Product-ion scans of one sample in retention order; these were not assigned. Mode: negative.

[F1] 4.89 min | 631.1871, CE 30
(249.0558,100)

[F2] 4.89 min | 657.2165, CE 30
(134.0500,19), (469.1670,35), (597.1841,100)

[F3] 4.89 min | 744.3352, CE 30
(744.3061,35), (744.3266,71), (744.3646,100)

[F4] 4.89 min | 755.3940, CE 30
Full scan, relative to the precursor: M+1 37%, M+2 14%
(711.3649,100)

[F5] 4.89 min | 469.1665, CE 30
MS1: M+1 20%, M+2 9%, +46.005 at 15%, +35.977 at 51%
(134.0479,100)

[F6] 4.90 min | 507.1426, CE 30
(134.0468,100), (253.0846,9), (260.0547,9), (471.0574,9)

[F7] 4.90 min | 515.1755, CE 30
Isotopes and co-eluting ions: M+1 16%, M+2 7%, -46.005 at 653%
(145.0543,8), (423.1197,8), (423.1393,16), (455.1209,11), (471.2524,17), (497.2812,6)
(515.1751,100)

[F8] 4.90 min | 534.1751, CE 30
(61.9911,100), (63.9903,18), (414.0994,78)

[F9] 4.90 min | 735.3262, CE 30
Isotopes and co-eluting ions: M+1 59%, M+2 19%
(265.1501,100)

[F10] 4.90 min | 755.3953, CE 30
(116.0732,1), (667.3196,17), (711.3487,12), (711.3783,13), (755.4003,100)

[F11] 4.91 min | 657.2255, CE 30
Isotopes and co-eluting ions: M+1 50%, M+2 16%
(134.0483,10), (530.9579,14), (537.0369,10), (597.2075,8), (613.3233,35), (639.2886,3)
(657.2263,100)

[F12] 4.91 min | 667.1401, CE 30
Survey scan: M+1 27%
(210.9884,1), (667.1445,100)

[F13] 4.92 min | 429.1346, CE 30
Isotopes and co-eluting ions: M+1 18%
(59.0147,59), (61.9879,100), (129.0133,44), (134.0472,27)

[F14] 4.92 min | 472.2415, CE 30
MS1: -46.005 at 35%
(171.0800,13), (197.0968,43), (376.0953,100), (398.2057,82), (428.2197,21)

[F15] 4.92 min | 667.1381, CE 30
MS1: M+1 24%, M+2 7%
(667.1401,100)

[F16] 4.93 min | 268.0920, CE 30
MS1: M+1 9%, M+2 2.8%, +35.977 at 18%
(61.9925,10), (108.0565,38), (136.0859,100), (180.0799,33)

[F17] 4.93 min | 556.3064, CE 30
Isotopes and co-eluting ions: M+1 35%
(184.0734,3), (257.1658,4), (556.3068,100)

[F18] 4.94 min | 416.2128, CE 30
(61.9890,11), (130.0584,12), (144.0753,19), (237.1288,5), (352.1463,20), (369.1691,20)
(372.1856,98), (386.2016,100)

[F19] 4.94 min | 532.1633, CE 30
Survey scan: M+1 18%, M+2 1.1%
(61.9889,100), (134.0449,6)

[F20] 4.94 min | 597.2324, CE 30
(553.2991,27), (570.2368,100)

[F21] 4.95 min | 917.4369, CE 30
(824.4290,46), (824.4583,3), (836.4120,24), (854.4224,96), (854.4676,100), (917.4407,48)

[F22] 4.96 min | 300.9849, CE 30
(43.0007,60), (59.0170,44), (141.0060,81), (159.0141,86), (198.9576,48), (201.0261,65)
(212.8923,100)

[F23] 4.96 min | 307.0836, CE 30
(59.0107,13), (71.0154,14), (83.0128,30), (85.0118,54), (139.0288,20), (145.0307,100)

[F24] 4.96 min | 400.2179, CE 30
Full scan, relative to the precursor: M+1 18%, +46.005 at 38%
(158.0900,100), (159.0769,80), (214.1606,93)

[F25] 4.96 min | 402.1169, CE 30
(61.9909,61), (124.0070,47), (142.0546,100), (202.0696,60)

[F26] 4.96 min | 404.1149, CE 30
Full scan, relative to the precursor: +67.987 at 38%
(61.9920,100)

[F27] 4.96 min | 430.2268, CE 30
(61.9897,100), (144.0807,3), (386.1989,18), (386.2183,24), (430.2205,28)

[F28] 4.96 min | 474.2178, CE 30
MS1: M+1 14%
(186.0877,35), (386.1661,100), (386.1804,85), (430.2030,11)

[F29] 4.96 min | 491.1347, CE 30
(61.9866,100)

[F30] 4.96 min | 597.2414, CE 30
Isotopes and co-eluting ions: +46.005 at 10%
(282.1176,17), (570.2274,100)

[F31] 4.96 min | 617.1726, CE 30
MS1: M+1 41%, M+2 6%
(128.0383,38), (171.0756,16), (249.0532,100), (250.0841,38)

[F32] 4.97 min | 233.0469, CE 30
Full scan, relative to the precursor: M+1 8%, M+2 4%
(41.0036,5), (43.0029,14), (59.0159,7), (61.9901,12), (69.0146,3), (76.9695,13)
(100.0008,11), (101.0044,48), (131.0133,61), (136.9341,60), (154.9469,100), (171.0416,57)
(196.9621,10)

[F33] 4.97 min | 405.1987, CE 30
(59.0128,3), (103.0503,6), (118.0538,4), (131.0525,5), (200.1456,13), (257.1628,28)
(269.1566,10), (274.1385,8), (283.1654,6), (301.1484,36), (301.1732,5), (304.1406,18)
(313.1523,13), (331.1613,100), (343.1433,9), (361.1621,6), (375.1745,6), (375.2037,6)

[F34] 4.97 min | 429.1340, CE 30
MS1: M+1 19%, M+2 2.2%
(61.9886,100)

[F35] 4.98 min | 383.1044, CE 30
(61.9882,34), (116.9251,62), (126.0261,64), (139.0349,50), (197.0881,100), (224.9609,64)
(254.9083,68), (321.0852,51)

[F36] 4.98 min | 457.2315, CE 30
(130.0873,45), (227.1013,26), (243.1743,7), (265.1484,50), (309.1411,100), (415.2823,18)
(440.2615,83), (457.2348,51)

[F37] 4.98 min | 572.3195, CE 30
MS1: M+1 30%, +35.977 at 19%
(198.0734,10), (399.2471,5), (528.3115,11), (554.3263,17), (572.3201,100)

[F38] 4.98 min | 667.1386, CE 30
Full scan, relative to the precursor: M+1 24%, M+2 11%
(667.1396,100), (667.2686,1), (667.3665,1)

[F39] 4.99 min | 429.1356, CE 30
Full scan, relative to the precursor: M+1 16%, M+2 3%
(61.9887,100)

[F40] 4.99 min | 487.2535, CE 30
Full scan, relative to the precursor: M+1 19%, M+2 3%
(243.1474,11), (287.1318,7), (367.1646,4), (397.1735,4), (443.2272,100), (457.2518,5)
(487.2543,9)

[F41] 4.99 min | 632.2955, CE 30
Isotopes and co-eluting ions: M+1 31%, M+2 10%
(265.1468,100), (588.3140,9), (632.2989,8)

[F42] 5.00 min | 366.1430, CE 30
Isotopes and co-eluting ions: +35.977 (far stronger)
(61.9876,70), (83.0145,100), (96.9605,22), (125.0249,75)

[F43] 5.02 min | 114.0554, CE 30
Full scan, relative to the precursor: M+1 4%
(114.0562,100)

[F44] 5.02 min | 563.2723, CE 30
(126.0202,49), (339.9099,97), (432.1971,100), (471.9475,95)

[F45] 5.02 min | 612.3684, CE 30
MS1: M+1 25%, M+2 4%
(201.1178,2), (257.2057,2), (371.2054,5), (385.2613,5), (427.2709,37), (442.2990,5)
(498.3100,1), (499.3208,5), (499.3371,2), (594.3649,5), (612.3755,100)

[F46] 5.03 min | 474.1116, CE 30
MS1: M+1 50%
(59.0135,20), (61.9908,45), (114.0577,21), (166.0148,60), (171.0789,21), (212.0559,100)
(414.1453,53)

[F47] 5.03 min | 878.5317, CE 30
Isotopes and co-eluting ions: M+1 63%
(265.1451,100), (758.2216,9), (878.5367,25)

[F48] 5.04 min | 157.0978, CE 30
(59.0163,100)

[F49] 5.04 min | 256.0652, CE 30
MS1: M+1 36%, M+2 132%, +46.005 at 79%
(61.9912,100)

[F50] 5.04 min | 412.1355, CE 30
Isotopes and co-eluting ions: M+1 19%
(152.9955,100), (325.1173,26)

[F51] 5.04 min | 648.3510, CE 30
(371.2550,5), (427.2610,19), (612.3657,100)

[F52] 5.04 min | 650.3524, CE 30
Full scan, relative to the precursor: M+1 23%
(427.2610,7), (612.2876,11), (612.3666,100), (614.3715,10), (614.3976,10), (614.4337,4)

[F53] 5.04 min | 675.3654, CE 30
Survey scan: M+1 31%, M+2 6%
(61.9887,60), (371.2751,2), (612.3706,100), (675.3723,34)

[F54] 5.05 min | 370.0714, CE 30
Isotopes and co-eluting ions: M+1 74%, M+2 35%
(200.0414,100), (228.0423,36)

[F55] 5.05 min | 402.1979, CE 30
(61.9892,94), (142.0607,31), (358.1747,100)

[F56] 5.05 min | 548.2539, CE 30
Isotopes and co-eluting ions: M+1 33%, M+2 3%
(341.1498,10), (386.1685,71), (416.1794,32), (460.1978,100), (460.2213,22), (504.2335,70)
(548.2485,85)

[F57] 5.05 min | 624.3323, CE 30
(128.0374,4), (249.0547,39), (509.3101,21), (624.3401,100)

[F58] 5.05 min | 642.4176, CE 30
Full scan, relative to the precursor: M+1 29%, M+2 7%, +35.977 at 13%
(598.3751,28), (598.3871,4), (598.4045,8), (642.4210,100)

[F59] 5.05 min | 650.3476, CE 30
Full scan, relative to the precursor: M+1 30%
(386.2449,5), (427.2726,14), (612.3711,100), (614.3523,14), (614.3719,12)

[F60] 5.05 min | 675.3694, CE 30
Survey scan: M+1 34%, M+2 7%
(61.9890,67), (427.2606,5), (499.3193,5), (612.3771,100), (675.3631,29)

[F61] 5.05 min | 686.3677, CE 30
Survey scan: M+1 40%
(612.3671,50), (612.3935,100), (668.1443,39)

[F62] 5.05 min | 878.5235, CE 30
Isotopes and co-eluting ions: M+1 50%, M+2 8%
(265.1463,100)

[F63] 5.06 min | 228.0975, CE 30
(41.9996,100)

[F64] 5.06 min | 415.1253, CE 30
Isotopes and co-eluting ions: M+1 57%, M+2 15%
(57.0487,13), (59.0127,27), (60.9923,7), (114.0583,19), (197.0901,100), (241.0731,41)

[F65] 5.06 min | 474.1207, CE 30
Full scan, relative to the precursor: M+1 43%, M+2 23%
(171.0765,100)

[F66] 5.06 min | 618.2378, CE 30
(61.9909,9), (618.2448,100)

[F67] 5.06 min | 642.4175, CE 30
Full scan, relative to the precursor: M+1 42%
(598.3901,20), (598.4059,47), (642.4097,100)

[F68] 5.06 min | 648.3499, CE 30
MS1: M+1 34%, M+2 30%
(427.2701,2), (428.2884,4), (499.3266,3), (612.3683,100)

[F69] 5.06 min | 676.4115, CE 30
(61.9885,76), (612.3605,2), (613.3696,100)

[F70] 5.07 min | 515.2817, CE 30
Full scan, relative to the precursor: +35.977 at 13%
(114.0558,3), (183.0801,2), (471.2562,100), (515.2810,28)

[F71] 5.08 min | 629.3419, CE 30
(114.0546,2), (567.3191,3), (585.3168,9), (585.3549,2), (599.3422,9), (629.3398,100)

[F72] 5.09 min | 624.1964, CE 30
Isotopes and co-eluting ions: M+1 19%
(120.0106,3), (128.0352,12), (171.0754,5), (215.0660,3), (231.0434,4), (249.0549,100)
(249.0808,2), (495.1512,4), (624.1982,26)

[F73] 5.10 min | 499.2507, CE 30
(129.0669,9), (152.0700,9), (226.0853,12), (248.9868,12), (263.1551,6), (281.1587,13)
(323.1618,10), (341.1848,7), (388.8860,8), (390.1960,8), (437.2159,56), (454.8828,12)
(455.1687,38), (455.2094,16), (455.2300,100), (469.2293,17), (481.2440,10), (499.2506,85)

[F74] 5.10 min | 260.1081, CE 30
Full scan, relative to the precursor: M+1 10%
(96.9612,100), (114.0022,77), (145.0966,52), (199.2147,61)

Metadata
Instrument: ABI Sciex 6600 TripleTOF
Study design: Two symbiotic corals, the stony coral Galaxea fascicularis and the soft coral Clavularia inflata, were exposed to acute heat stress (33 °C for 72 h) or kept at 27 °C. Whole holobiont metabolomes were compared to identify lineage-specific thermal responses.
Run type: pooled QC
Method: HILIC, negative mode
Run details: sample source: holobiont; material: Holobiont; chromatography: HILIC; ACQUITY UPLC BEH Amide (100 x 2.1mm,1.7um)
Title: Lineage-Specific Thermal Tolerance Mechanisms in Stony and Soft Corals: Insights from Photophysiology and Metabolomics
